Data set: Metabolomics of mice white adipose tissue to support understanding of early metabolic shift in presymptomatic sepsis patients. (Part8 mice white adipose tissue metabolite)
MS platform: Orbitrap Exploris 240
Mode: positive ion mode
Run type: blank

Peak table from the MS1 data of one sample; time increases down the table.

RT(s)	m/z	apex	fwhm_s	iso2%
649	393.297	5.3e4	7	-
650	148.097	6.2e4	11	-
650	308.280	6.2e4	7	-
650	507.369	1.2e5	5	-
650	193.122	7.0e4	7	-
650	152.107	6.0e4	7	-
651	576.378	4.0e5	5	-
651	368.425	3.6e5	60	-
651	75.811	7.0e4	76	-
652	716.516	9.2e4	13	-
652	358.308	8.7e4	9	-
652	168.102	8.0e4	30	-
652	602.429	6.3e4	6	-
652	133.962	5.8e4	5	-
652	601.374	5.5e4	6	-
652	336.326	3.4e5	13	-
652	700.264	1.1e5	95	-
652	86.060	8.2e4	36	-
652	230.890	6.9e4	9	-
653	485.356	1.3e5	4	-
653	143.107	6.3e4	15	-
653	67.054	5.8e4	5	-
654	503.887	1.8e5	26	-
654	380.337	1.6e5	12	-
654	580.416	9.7e4	11	-
654	363.310	8.3e4	5	-
654	190.988	8.1e4	30	-
654	206.988	7.8e4	12	-
654	233.175	7.0e4	11	-
654	337.272	6.2e4	13	-
654	463.342	1.3e5	5	-
654	158.962	7.0e4	3	-
654	624.236	7.0e4	11	-
654	223.169	6.8e4	4	-
655	441.330	1.4e5	5	-
655	291.232	9.7e4	6	-
655	267.231	8.8e4	11	-
655	632.277	7.9e4	8	-
655	564.359	7.5e4	28	-
655	288.290	6.7e4	11	-
656	558.403	1.1e5	12	-
656	702.536	7.9e4	7	-
656	336.311	7.3e4	9	-
656	268.227	5.4e4	4	-
656	628.463	1.7e5	7	-
656	619.527	7.7e4	10	-
656	760.463	7.6e4	21	-
657	699.267	2.8e5	119	-
657	620.404	2.6e5	5	-
657	87.077	2.3e5	49	-
657	820.599	1.2e5	4	-
657	139.112	9.1e4	33	-
657	481.817	8.5e4	20	-
657	139.075	8.4e4	9	-
657	192.008	7.7e4	8	-
657	70.065	6.9e4	11	-
658	246.862	8.5e4	7	-
658	558.905	8.0e4	5	-
658	153.127	7.6e4	5	-
658	199.126	7.5e4	24	-
658	131.070	7.1e4	22	-
658	184.133	6.2e4	11	-
658	716.437	5.8e4	5	-
658	719.703	5.7e4	5	-
658	522.753	5.2e4	5	-
658	420.319	9.3e4	42	-
658	230.890	8.1e4	5	-
658	197.117	7.6e4	6	-
658	421.340	7.4e4	3	-
658	244.227	7.2e4	19	-
658	193.122	6.6e4	7	-
658	518.813	6.1e4	5	-
658	347.126	5.5e4	3	-
659	584.437	2.2e5	6	-
659	776.573	1.7e5	5	-
659	684.297	1.3e5	78	-
659	514.377	1.1e5	11	-
659	369.428	1.1e5	53	-
659	103.050	8.1e4	20	-
659	125.032	7.6e4	20	-
659	269.211	6.9e4	9	-
659	397.303	6.6e4	3	-
659	154.123	6.5e4	5	-
659	455.288	5.7e4	4	-
660	468.290	1.5e5	5	-
660	469.295	1.1e5	9	-
660	492.364	1.1e5	9	-
660	536.390	9.9e4	13	-
660	183.174	7.6e4	18	-
660	185.154	6.3e4	9	-
660	218.211	6.3e4	9	-
660	415.211	5.9e4	13	-
660	732.547	2.9e5	5	-
660	202.144	6.4e4	6	-
661	384.838	6.0e4	9	-
662	99.080	9.1e4	229	-
662	549.416	6.5e4	7	-
662	255.232	4.1e5	7	-
662	688.521	3.9e5	5	-
662	664.428	1.2e5	5	-
662	85.101	8.6e4	80	-
662	231.232	8.5e4	3	-
662	315.134	6.8e4	16	-
662	514.790	6.4e4	7	-
662	219.211	5.9e4	3	-
662	229.143	5.8e4	5	-
663	485.306	3.4e5	7	-
663	584.473	2.3e5	5	-
663	496.384	1.8e5	6	-
663	237.221	1.8e5	5	-
663	242.248	1.0e5	4	-
663	365.303	9.2e4	32	-
663	369.384	8.2e4	9	-
663	952.578	2.1e5	6	-
663	115.039	1.3e5	10	-
663	470.351	9.9e4	21	-
663	168.102	7.2e4	7	-
663	522.753	6.0e4	5	-
663	157.122	5.3e4	5	-
664	565.855	8.7e4	17	-
664	495.224	7.6e4	36	-
665	461.363	1.0e5	16	-
665	486.309	9.1e4	5	-
665	716.516	8.3e4	3	-
665	70.073	8.1e4	39	-
665	143.070	7.8e4	9	-
665	624.236	7.7e4	9	-
665	426.324	7.2e4	5	-
665	377.326	5.9e4	3	-
665	908.552	3.6e5	5	17
665	71.086	2.5e5	18	-
665	463.293	1.2e5	7	-
665	286.274	1.0e5	9	-
665	127.112	9.7e4	24	-
665	496.340	7.0e4	3	-
665	481.891	6.0e4	5	-
666	429.240	1.4e5	12	-
666	672.489	1.3e5	11	-
666	628.499	1.1e5	5	-
666	167.034	1.0e5	8	-
666	244.191	8.1e4	68	-
666	246.178	7.6e4	20	-
666	97.101	6.9e4	12	-
666	439.380	6.9e4	11	-
666	422.311	6.4e4	16	-
667	708.457	1.6e5	5	-
667	535.335	9.7e4	96	-
667	352.321	9.5e4	6	-
667	158.962	8.0e4	35	-
667	661.311	2.9e5	106	-
667	358.368	2.2e5	5	-
667	312.363	1.8e5	10	-
667	452.358	1.1e5	11	-
667	521.829	8.7e4	11	-
667	98.079	8.6e4	131	-
667	503.799	8.1e4	5	-
667	114.055	6.6e4	9	-
667	337.272	6.5e4	7	-
667	119.086	6.0e4	7	-
667	125.032	5.6e4	8	-
668	446.801	7.5e4	20	-
668	790.589	6.4e4	7	-
668	73.969	5.8e4	5	-
669	528.768	8.9e4	114	-
669	113.132	8.4e4	9	-
669	469.329	6.6e4	3	-
669	619.527	6.4e4	5	-
669	422.327	9.6e4	12	-
669	111.080	8.2e4	129	-
669	543.842	7.3e4	10	-
669	185.154	6.6e4	5	-
670	628.463	1.7e5	6	-
670	752.484	9.4e4	3	-
670	106.086	6.8e4	16	-
670	328.012	6.3e4	5	-
671	249.206	9.3e4	132	-
671	679.341	9.2e4	82	-
671	469.295	9.1e4	5	-
671	287.149	8.4e4	55	-
671	131.070	7.1e4	21	-
671	243.195	7.0e4	24	-
671	270.279	5.7e4	4	-
671	292.285	3.9e5	5	-
671	668.347	9.0e4	5	-
671	269.211	6.8e4	12	-
671	88.022	6.7e4	12	-
671	150.112	6.1e4	10	-
672	659.288	3.2e5	6	-
672	297.241	2.0e5	7	-
672	584.437	2.0e5	6	-
672	512.316	1.3e5	5	-
672	407.337	1.1e5	3	-
672	518.812	8.1e4	5	-
672	155.047	6.3e4	7	-
673	637.305	2.8e5	5	-
673	675.262	1.3e5	5	-
673	513.321	1.2e5	11	-
673	86.060	8.6e4	187	-
673	135.117	8.6e4	34	-
673	230.183	6.8e4	15	-
